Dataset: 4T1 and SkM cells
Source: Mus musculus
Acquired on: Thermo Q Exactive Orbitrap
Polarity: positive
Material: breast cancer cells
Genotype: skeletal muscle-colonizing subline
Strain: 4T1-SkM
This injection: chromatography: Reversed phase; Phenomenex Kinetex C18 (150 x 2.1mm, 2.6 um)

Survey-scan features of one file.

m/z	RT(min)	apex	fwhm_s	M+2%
244.923	0.62	2.4e5	1	-
89.107	0.62	2.4e5	3	-
160.969	0.62	1.7e5	4	-
82.026	0.62	1.5e5	4	-
65.019	0.62	1.5e5	1	-
169.095	0.62	1.3e5	1	-
78.031	0.62	1.3e5	3	-
139.048	0.62	1.3e5	4	-
181.083	0.62	1.1e5	4	-
167.068	0.62	8.4e4	3	-
138.053	0.62	7.9e4	3	-
426.829	0.63	3.0e5	1	-
166.934	0.63	2.8e5	5	-
83.022	0.63	2.0e5	4	-
195.099	0.63	1.2e5	4	-
205.957	0.63	8.8e4	4	-
410.835	0.63	4.0e5	1	-
486.806	0.63	3.9e5	1	-
364.829	0.63	3.2e5	1	-
624.847	0.63	3.1e5	1	-
197.101	0.63	1.3e5	2	-
234.894	0.64	4.4e5	2	-
348.079	0.64	4.2e5	2	-
304.826	0.64	4.0e5	2	-
246.867	0.64	3.6e5	2	-
536.802	0.64	3.0e5	2	-
306.850	0.64	2.6e5	2	-
270.891	0.64	2.5e5	2	-
358.843	0.64	2.2e5	1	-
360.840	0.64	2.1e5	1	-
346.862	0.64	2.0e5	1	-
480.746	0.64	1.6e5	4	-
478.774	0.64	1.5e5	1	-
424.785	0.64	1.0e5	2	-
528.770	0.64	4.6e5	1	-
464.751	0.64	3.9e5	2	-
404.821	0.64	3.8e5	1	-
462.779	0.64	3.7e5	2	-
534.735	0.64	3.4e5	1	-
526.773	0.64	3.4e5	1	-
520.738	0.64	3.2e5	1	-
468.745	0.64	2.4e5	1	-
532.739	0.64	2.3e5	2	-
410.787	0.64	2.1e5	2	-
292.852	0.64	1.9e5	2	-
536.733	0.64	1.6e5	1	-
482.743	0.64	1.5e5	4	-
364.808	0.64	1.4e5	1	-
538.705	0.64	1.0e5	3	-
506.715	0.65	4.2e5	1	-
576.699	0.65	3.6e5	1	-
524.707	0.65	3.5e5	2	-
516.744	0.65	3.4e5	1	-
578.697	0.65	2.9e5	1	-
350.811	0.65	2.6e5	1	-
408.769	0.65	2.5e5	1	-
348.814	0.65	2.5e5	2	-
634.659	0.65	2.4e5	1	-
522.710	0.65	2.3e5	2	-
582.665	0.65	2.3e5	1	-
574.703	0.65	2.3e5	1	-
526.704	0.65	2.3e5	1	-
454.747	0.65	2.1e5	1	-
636.656	0.65	2.1e5	1	-
410.766	0.65	1.7e5	1	-
396.789	0.65	1.7e5	1	-
692.618	0.65	1.6e5	1	-
580.669	0.65	1.6e5	2	-
468.725	0.65	1.5e5	1	-
464.731	0.65	1.4e5	1	-
228.037	0.65	1.4e5	2	-
580.693	0.65	1.2e5	1	-
596.664	0.65	7.9e4	3	-
496.687	0.66	4.4e5	2	-
400.738	0.66	4.3e5	1	-
614.601	0.66	4.0e5	2	-
560.636	0.66	4.0e5	2	-
356.777	0.66	3.9e5	3	-
456.699	0.66	3.7e5	1	-
514.657	0.66	3.4e5	1	-
342.779	0.66	3.3e5	1	-
396.744	0.66	3.3e5	1	-
618.596	0.66	3.3e5	1	-
676.554	0.66	3.1e5	1	-
328.802	0.66	3.1e5	2	-
466.728	0.66	3.0e5	1	-
674.556	0.66	3.0e5	1	-
554.647	0.66	2.9e5	2	-
179.933	0.66	2.7e5	2	-
123.971	0.66	2.6e5	2	-
516.654	0.66	2.5e5	1	-
512.706	0.66	2.4e5	2	-
406.773	0.66	2.1e5	1	-
454.703	0.66	2.0e5	2	-
584.663	0.66	2.0e5	1	-
562.633	0.66	1.8e5	1	-
642.623	0.66	1.7e5	1	-
181.930	0.66	1.6e5	2	-
164.910	0.66	1.6e5	1	-
270.843	0.66	1.5e5	1	-
